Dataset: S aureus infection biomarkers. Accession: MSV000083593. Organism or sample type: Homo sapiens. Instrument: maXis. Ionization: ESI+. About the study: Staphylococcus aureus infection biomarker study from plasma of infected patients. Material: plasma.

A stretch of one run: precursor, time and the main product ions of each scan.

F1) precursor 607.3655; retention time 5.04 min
+++ (25-100%) | 607.3655
++ (5-25%) | 147.0958 / 177.1047 / 209.1102 / 233.0084 / 299.1326 / 431.2548 / 547.3242 / 548.3456

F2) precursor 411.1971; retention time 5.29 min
+++ (25-100%) | 411.1983
++ (5-25%) | 337.1224 / 355.1310 / 409.1763
+ (0-5%) | 187.0938 / 337.2036

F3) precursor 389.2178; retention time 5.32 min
+++ (25-100%) | 121.0636 / 123.0796 / 149.0605 / 167.0718 / 195.0649 / 223.0595
++ (5-25%) | 141.0540 / 151.0755 / 167.0481 / 169.0459 / 169.0824 / 177.0503 / 193.0482 / 221.0417

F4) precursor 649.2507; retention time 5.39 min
+++ (25-100%) | 299.1389
++ (5-25%) | 300.1438 / 326.1235 / 327.1310

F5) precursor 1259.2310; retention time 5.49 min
+++ (25-100%) | 248.1243 / 416.2141 / 417.2156
++ (5-25%) | 120.0799 / 129.0985 / 136.0735 / 147.0743 / 169.0953 / 249.1283 / 270.1461 / 288.1539 / 398.1983 / 440.2170 / 702.3307

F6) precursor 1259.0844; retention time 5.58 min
+++ (25-100%) | 248.1258 / 416.2136
++ (5-25%) | 101.0686 / 136.0767 / 169.0981 / 270.1474 / 288.1549 / 319.1617 / 398.2047 / 417.2165 / 440.2103 / 441.2155 / 702.3342 / 815.4237

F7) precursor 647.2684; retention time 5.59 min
+++ (25-100%) | 299.1384 / 300.1420
++ (5-25%) | 251.1245 / 255.1108 / 273.1232 / 286.1296 / 287.1433 / 299.0989 / 317.1281 / 329.1503 / 413.1653 / 441.1565 / 443.1784 / 647.2690

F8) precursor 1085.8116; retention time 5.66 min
+++ (25-100%) | 120.0791 / 136.0753 / 169.0964 / 270.1427 / 288.1551 / 440.2131
++ (5-25%) | 141.1003 / 216.0997 / 223.1055 / 230.1166 / 234.1249 / 283.1447 / 289.1569 / 416.2094

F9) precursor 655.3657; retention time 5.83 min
+++ (25-100%) | 339.1777
++ (5-25%) | 337.1616 / 340.1811

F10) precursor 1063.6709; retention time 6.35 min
+++ (25-100%) | 184.0728 / 520.3393 / 521.3426 / 544.3390 / 545.3427
++ (5-25%) | 104.1064 / 502.3290 / 542.3204 / 546.3460 / 1063.6715
+ (0-5%) | 522.3450 / 526.3279

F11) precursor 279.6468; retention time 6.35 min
+++ (25-100%) | 104.1070 / 184.0734 / 190.9606 / 216.9787
++ (5-25%) | 112.9899 / 124.9988 / 130.9970 / 136.9308 / 154.9389 / 162.9461 / 172.9539 / 180.9556 / 198.9685 / 228.9791

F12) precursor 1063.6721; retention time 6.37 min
+++ (25-100%) | 104.1069 / 184.0733 / 520.3418 / 521.3424 / 542.3221 / 544.3390 / 545.3463
++ (5-25%) | 483.2456 / 484.2559 / 502.3300 / 526.3254 / 543.3260 / 546.3371 / 1063.6711

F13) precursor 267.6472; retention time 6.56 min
+++ (25-100%) | 104.1053 / 136.9289 / 184.0777 / 198.9699 / 216.9782
++ (5-25%) | 112.9904 / 124.9995 / 149.0121 / 154.9410 / 162.9488 / 172.9509 / 180.9585 / 190.9650 / 228.9831

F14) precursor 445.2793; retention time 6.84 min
+++ (25-100%) | 149.0590 / 151.0744 / 167.0702 / 169.0490 / 195.0643 / 223.0594
++ (5-25%) | 121.0640 / 123.0795 / 141.0544 / 169.0857 / 196.0689 / 197.0799 / 221.0457 / 241.0704

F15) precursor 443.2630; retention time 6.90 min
+++ (25-100%) | 179.0338 / 221.0436
++ (5-25%) | 151.0385 / 151.0748 / 167.0677 / 180.0400 / 193.0526 / 195.0639 / 211.0598 / 222.0491 / 223.0565 / 239.0556
+ (0-5%) | 149.0593 / 165.0533

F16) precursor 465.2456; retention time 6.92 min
+++ (25-100%) | 465.2440
++ (5-25%) | 144.0886 / 184.0751 / 242.0587 / 409.1799 / 413.8151

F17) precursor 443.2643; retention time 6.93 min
+++ (25-100%) | 179.0336 / 221.0433
++ (5-25%) | 149.0601 / 151.0378 / 151.0750 / 167.0683 / 169.0485 / 180.0359 / 193.0499 / 195.0603 / 211.0613 / 222.0466 / 239.0529 / 241.0704

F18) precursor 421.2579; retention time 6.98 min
+++ (25-100%) | 181.1014 / 199.1106 / 209.0950 / 211.0752 / 227.1064 / 245.1187 / 255.1017
++ (5-25%) | 167.0837 / 171.1146 / 182.1022 / 183.1178 / 200.1147 / 212.0792 / 228.1038

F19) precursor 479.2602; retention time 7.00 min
+++ (25-100%) | 479.2637
++ (5-25%) | 423.1986
+ (0-5%) | 181.0503 / 181.0879 / 184.0719 / 208.0688 / 225.0787 / 339.2108 / 341.3186 / 405.1895 / 407.1768 / 417.2141 / 424.2092 / 477.2936

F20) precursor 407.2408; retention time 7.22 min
+++ (25-100%) | 184.0741
++ (5-25%) | 116.9686 / 125.0033 / 137.0538 / 163.0021 / 163.0265 / 183.0496 / 185.0811 / 262.2485 / 264.2654 / 283.2667 / 295.1177 / 351.1599 / 407.2403

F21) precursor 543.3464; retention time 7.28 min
+++ (25-100%) | 104.1058 / 299.0632 / 487.2800
++ (5-25%) | 146.9814 / 184.0745 / 281.0504 / 300.0643 / 301.0584 / 341.3094 / 488.2867
+ (0-5%) | 506.3651

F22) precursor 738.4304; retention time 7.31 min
+++ (25-100%) | 147.0464 / 184.0722 / 191.0733 / 239.0957
++ (5-25%) | 133.0855 / 145.0654 / 148.0502 / 177.1124 / 185.0746 / 189.0929 / 205.1411 / 235.0989 / 541.3030 / 601.5048

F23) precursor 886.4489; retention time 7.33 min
+++ (25-100%) | 299.0615 / 300.0624
++ (5-25%) | 133.0855 / 147.0447 / 177.1123 / 281.0515 / 282.0531 / 301.0607 / 325.0843
+ (0-5%) | 323.0986 / 886.4541

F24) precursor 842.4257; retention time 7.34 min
+++ (25-100%) | 299.0623
++ (5-25%) | 133.0843 / 147.0483 / 177.1131 / 184.0727 / 281.0498 / 300.0624 / 301.0610
+ (0-5%) | 842.4287

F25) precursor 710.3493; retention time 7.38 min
+++ (25-100%) | 299.0625 / 300.0644
++ (5-25%) | 89.0588 / 101.0633 / 133.0852 / 147.0464 / 184.0734 / 185.0735 / 281.0525 / 301.0589 / 337.2089
+ (0-5%) | 129.0823 / 147.1028 / 191.1267

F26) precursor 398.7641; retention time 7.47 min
+++ (25-100%) | 184.0722 / 313.2034 / 319.1909 / 337.2051
++ (5-25%) | 124.9988 / 163.0190 / 258.0463 / 262.2564 / 264.2664 / 281.1398 / 321.2074 / 331.2188 / 338.2115 / 355.2217

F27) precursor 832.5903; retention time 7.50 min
+++ (25-100%) | 184.0744
++ (5-25%) | 146.9826 / 185.0764 / 649.5236 / 650.5250 / 773.5210 / 774.5194 / 832.5923
+ (0-5%) | 341.3037

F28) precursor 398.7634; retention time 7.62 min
+++ (25-100%) | 319.1972 / 337.2069
++ (5-25%) | 98.9837 / 115.9630 / 124.9963 / 126.9600 / 163.0143 / 181.0238 / 184.0748 / 233.1181 / 313.2003 / 331.2141 / 338.2114 / 339.2257

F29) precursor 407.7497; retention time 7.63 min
+++ (25-100%) | 163.0162 / 184.0738 / 264.2703
++ (5-25%) | 86.0952 / 124.9993 / 144.9987 / 157.0133 / 174.9902 / 183.0308 / 186.9914 / 189.0049 / 262.2524 / 331.2151 / 334.1703

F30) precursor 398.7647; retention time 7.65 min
+++ (25-100%) | 184.0763 / 319.1949 / 337.2079
++ (5-25%) | 125.0002 / 163.0172 / 166.0637 / 181.0211 / 262.2525 / 264.2653 / 313.2107 / 320.2057 / 331.2236 / 338.2115 / 339.2201

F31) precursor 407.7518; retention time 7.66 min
+++ (25-100%) | 163.0170 / 184.0728
++ (5-25%) | 124.9984 / 140.9855 / 157.0148 / 172.9881 / 174.9921 / 185.0093 / 185.0746 / 189.0039 / 262.2552 / 264.2706 / 334.1658 / 335.1679

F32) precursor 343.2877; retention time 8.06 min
+++ (25-100%) | 184.0742 / 264.2724
++ (5-25%) | 80.0496 / 98.9117 / 124.9964 / 185.0726 / 265.2744

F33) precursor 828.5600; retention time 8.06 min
+++ (25-100%) | 184.0741
++ (5-25%) | 146.9830 / 185.0762 / 645.4899 / 646.5006 / 649.5204 / 769.4839 / 770.4794 / 773.5132 / 828.5540
+ (0-5%) | 355.0760

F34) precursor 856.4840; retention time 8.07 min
+++ (25-100%) | 147.0481 / 184.0736 / 191.0762 / 355.0722
++ (5-25%) | 133.0857 / 177.1162 / 225.0473 / 235.1018 / 284.0016 / 356.0779 / 357.0772 / 478.3209 / 503.3319 / 575.5046

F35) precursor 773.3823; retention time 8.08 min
+++ (25-100%) | 184.0741
++ (5-25%) | 185.0761 / 773.3819

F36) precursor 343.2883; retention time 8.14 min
+++ (25-100%) | 125.0015 / 184.0750 / 264.2682
++ (5-25%) | 98.9885 / 185.0777 / 265.2714
+ (0-5%) | 86.0982

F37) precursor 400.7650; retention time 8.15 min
+++ (25-100%) | 184.0734
++ (5-25%) | 125.0000 / 163.0160 / 185.0795 / 258.0061 / 264.2692 / 319.2005 / 331.2123 / 337.2075 / 338.2106
+ (0-5%) | 98.9859

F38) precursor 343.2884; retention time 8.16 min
+++ (25-100%) | 125.0009 / 184.0743 / 264.2691
++ (5-25%) | 98.9846 / 185.0785 / 265.2733

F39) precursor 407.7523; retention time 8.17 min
+++ (25-100%) | 163.0171 / 184.0733
++ (5-25%) | 98.9862 / 124.9994 / 140.9851 / 170.9984 / 174.9900 / 181.0280 / 185.0128 / 189.0092 / 191.0047 / 205.0191 / 264.2739 / 334.1735

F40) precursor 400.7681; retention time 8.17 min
+++ (25-100%) | 184.0743
++ (5-25%) | 86.0954 / 124.9998 / 163.0151 / 255.0126 / 256.0017 / 262.2576 / 264.2727 / 272.9926 / 319.1953 / 337.2130 / 339.2227
+ (0-5%) | 236.9809 / 274.0029

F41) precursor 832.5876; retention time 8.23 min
+++ (25-100%) | 146.9821 / 184.0737 / 649.5184 / 650.5222 / 773.5121 / 774.5150 / 832.5862
++ (5-25%) | 341.3070 / 489.2397 / 627.5361 / 628.5440 / 646.4897 / 651.5272 / 775.5204

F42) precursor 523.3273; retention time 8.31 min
+++ (25-100%) | 521.3099 / 523.3251
++ (5-25%) | 184.0750 / 467.2621
+ (0-5%) | 185.0794 / 257.0291 / 341.2975 / 393.1805 / 465.2453 / 466.2562 / 468.2589

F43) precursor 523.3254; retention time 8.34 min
+++ (25-100%) | 184.0732 / 523.3264
++ (5-25%) | 521.3120
+ (0-5%) | 95.0846 / 104.1103 / 124.9984 / 133.1035 / 264.2817 / 465.2455 / 467.2565 / 468.2597

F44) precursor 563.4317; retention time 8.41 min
+++ (25-100%) | 247.1677 / 339.2519 / 340.2550
++ (5-25%) | 184.0739 / 195.0656 / 248.1772 / 311.3142 / 341.2554 / 341.3021 / 433.2455 / 561.4075 / 563.4319
+ (0-5%) | 134.9929 / 241.0215

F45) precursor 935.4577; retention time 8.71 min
+++ (25-100%) | 935.4553
++ (5-25%) | 147.0462
+ (0-5%) | 121.0274 / 133.0871 / 145.0706 / 148.0495 / 149.0425 / 184.0721 / 189.0912 / 190.0952 / 192.0769 / 235.0995 / 299.0634 / 305.9819

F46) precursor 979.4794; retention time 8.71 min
+++ (25-100%) | 184.0749 / 979.4779
++ (5-25%) | 129.0867 / 134.0884 / 145.0671 / 147.0459 / 148.0498 / 189.0936 / 191.0769 / 206.0588 / 235.1119 / 478.3319 / 502.3349 / 977.5575

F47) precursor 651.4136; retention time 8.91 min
+++ (25-100%) | 184.0729 / 651.4075
++ (5-25%) | 185.0765 / 391.1932 / 595.3460 / 596.3527 / 649.3948
+ (0-5%) | 87.1052 / 101.0586 / 371.1781 / 521.2825 / 593.3312

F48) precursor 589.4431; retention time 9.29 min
+++ (25-100%) | 587.5469
+ (0-5%) | 117.0923 / 587.4385

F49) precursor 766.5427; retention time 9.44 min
+++ (25-100%) | 184.0724 / 625.5201
++ (5-25%) | 185.0761 / 339.2907 / 626.5226 / 627.5333
+ (0-5%) | 340.2918 / 623.4999

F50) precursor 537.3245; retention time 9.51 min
+++ (25-100%) | 253.0445 / 282.2779 / 309.1056 / 365.1677
++ (5-25%) | 147.1178 / 254.0507 / 271.0506 / 281.2923 / 283.2822 / 310.1092 / 366.1755 / 421.2321 / 499.2765
+ (0-5%) | 309.0606

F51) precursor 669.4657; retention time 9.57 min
+++ (25-100%) | 669.4672
++ (5-25%) | 173.1528 / 184.0707
+ (0-5%) | 115.9678 / 147.0439 / 149.0456 / 282.2861 / 311.2298

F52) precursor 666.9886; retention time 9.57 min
+++ (25-100%) | 147.0466 / 173.1561 / 174.1552 / 231.1933 / 311.2108 / 341.0299
++ (5-25%) | 282.2889 / 371.2396 / 661.7482 / 664.4290 / 665.4121

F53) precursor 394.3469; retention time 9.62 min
+++ (25-100%) | 134.0970 / 394.3489
++ (5-25%) | 184.0721
+ (0-5%) | 86.0973 / 98.9765 / 135.0976 / 149.0265 / 236.2414 / 262.2505 / 322.2534 / 323.2617 / 355.2462

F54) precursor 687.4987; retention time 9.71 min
+++ (25-100%) | 173.1544 / 184.0724
++ (5-25%) | 115.1130 / 117.0907 / 124.9977 / 177.1094 / 233.1734 / 255.1612 / 311.2212 / 371.2400 / 387.2740 / 685.3279 / 685.8124
+ (0-5%) | 369.2650

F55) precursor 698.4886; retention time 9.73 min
+++ (25-100%) | 698.4918
++ (5-25%) | 184.0744 / 264.2688
+ (0-5%) | 115.0795 / 115.1163 / 173.1436 / 225.0402 / 252.2689 / 265.2659 / 311.2256 / 337.2708 / 429.2904 / 520.5078 / 521.5209

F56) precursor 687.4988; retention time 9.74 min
+++ (25-100%) | 184.0733
++ (5-25%) | 173.1532 / 231.1958 / 369.2598 / 371.2428 / 429.2835 / 543.3908 / 601.4194
+ (0-5%) | 117.0889 / 185.0743 / 485.3466 / 659.4674

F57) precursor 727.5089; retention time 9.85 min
+++ (25-100%) | 184.0728 / 727.5120
++ (5-25%) | 337.2753 / 339.2802
+ (0-5%) | 542.4895

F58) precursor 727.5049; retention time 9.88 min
+++ (25-100%) | 184.0746 / 727.5110
++ (5-25%) | 337.2749
+ (0-5%) | 173.1550 / 185.0779 / 233.1186 / 339.2910 / 392.2949 / 447.3091

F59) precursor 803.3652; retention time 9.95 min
+++ (25-100%) | 146.9798 / 184.0729 / 621.4859
++ (5-25%) | 145.0662 / 147.0450 / 177.1124 / 191.0689 / 599.5058 / 622.4860 / 623.5004 / 745.4763 / 746.4843 / 747.4926
+ (0-5%) | 746.4390

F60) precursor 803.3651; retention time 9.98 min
+++ (25-100%) | 146.9812 / 184.0714 / 621.4886 / 745.4700
++ (5-25%) | 133.0832 / 145.0714 / 147.0477 / 185.0766 / 191.0727 / 599.5023 / 622.4969 / 623.5076 / 746.4980 / 803.3681

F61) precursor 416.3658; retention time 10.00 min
+++ (25-100%) | 151.0741 / 191.1073
++ (5-25%) | 122.0721 / 150.0677 / 152.0792 / 177.0943 / 416.3654

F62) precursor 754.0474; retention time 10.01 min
+++ (25-100%) | 184.0723
++ (5-25%) | 185.0754

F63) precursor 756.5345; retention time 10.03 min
+++ (25-100%) | 184.0732
++ (5-25%) | 756.5316

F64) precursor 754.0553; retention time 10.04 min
+++ (25-100%) | 184.0727
++ (5-25%) | 173.1540

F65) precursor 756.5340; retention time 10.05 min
+++ (25-100%) | 184.0729
++ (5-25%) | 756.5311
+ (0-5%) | 185.0768

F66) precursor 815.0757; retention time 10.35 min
+++ (25-100%) | 184.0743 / 815.0844
++ (5-25%) | 145.0676 / 147.0474 / 173.1508 / 191.0811 / 195.0484 / 225.0393 / 227.0426 / 264.2665 / 299.0500
+ (0-5%) | 133.0815 / 525.2794 / 613.5746

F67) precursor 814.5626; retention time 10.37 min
+++ (25-100%) | 184.0740
++ (5-25%) | 133.0862 / 144.0789 / 145.0694 / 146.9845 / 147.0503 / 166.0914 / 185.0723 / 189.0994 / 191.0760 / 812.5320
+ (0-5%) | 149.0415 / 264.2676

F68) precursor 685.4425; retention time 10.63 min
+++ (25-100%) | 685.4328
+ (0-5%) | 107.0477 / 241.1181

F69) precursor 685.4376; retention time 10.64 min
+++ (25-100%) | 685.4368
+ (0-5%) | 496.2735

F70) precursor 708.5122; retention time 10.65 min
+++ (25-100%) | 495.2669 / 496.2699 / 551.3302 / 552.3351 / 607.3953 / 608.3990 / 663.4562
++ (5-25%) | 439.2054 / 440.2137 / 495.1959 / 553.3317 / 609.4073 / 664.4518 / 665.4601

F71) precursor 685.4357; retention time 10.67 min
+++ (25-100%) | 685.4351

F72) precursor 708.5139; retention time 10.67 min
+++ (25-100%) | 495.2673 / 496.2642 / 551.3303 / 552.3285 / 607.3898 / 608.3941 / 663.4532 / 664.4512
++ (5-25%) | 439.2062 / 497.2696 / 553.3354 / 609.4044
+ (0-5%) | 440.1955

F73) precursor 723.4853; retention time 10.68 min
+++ (25-100%) | 495.2649 / 551.3278 / 552.3315 / 607.3948 / 685.4363
++ (5-25%) | 439.2032 / 496.2693 / 553.3378 / 608.3922 / 609.3970 / 663.4512 / 664.4595 / 686.4420
+ (0-5%) | 440.2035

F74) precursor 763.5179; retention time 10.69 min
+++ (25-100%) | 101.0710 / 184.0731
++ (5-25%) | 99.0924 / 185.0756
+ (0-5%) | 98.0701 / 120.9450 / 647.5731 / 761.3306

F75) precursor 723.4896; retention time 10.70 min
+++ (25-100%) | 495.2679 / 551.3295 / 607.3932 / 685.4369
++ (5-25%) | 439.2056 / 496.2701 / 552.3309 / 608.3979 / 663.4554 / 664.4539 / 686.4412

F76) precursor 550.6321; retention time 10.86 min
+++ (25-100%) | 550.6288
+ (0-5%) | 298.3425 / 548.6050

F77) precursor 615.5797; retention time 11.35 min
+++ (25-100%) | 615.5818
+ (0-5%) | 188.9963

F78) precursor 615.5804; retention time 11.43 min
+++ (25-100%) | 615.5820
+ (0-5%) | 559.5010

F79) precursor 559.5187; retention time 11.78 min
+++ (25-100%) | 559.5195
++ (5-25%) | 559.3709 / 559.4420

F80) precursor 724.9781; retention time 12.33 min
+++ (25-100%) | 701.9660 / 703.9554
++ (5-25%) | 582.0227 / 602.0171 / 637.9555 / 681.9537 / 683.9557 / 685.9493 / 702.9715 / 711.9638 / 713.9507
+ (0-5%) | 663.9452

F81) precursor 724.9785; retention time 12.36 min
+++ (25-100%) | 701.9626 / 703.9633 / 711.9564
++ (5-25%) | 582.0132 / 602.0269 / 661.9423 / 681.9559 / 683.9487 / 685.9498 / 701.8406 / 702.9653 / 704.9595 / 713.9512 / 724.9797
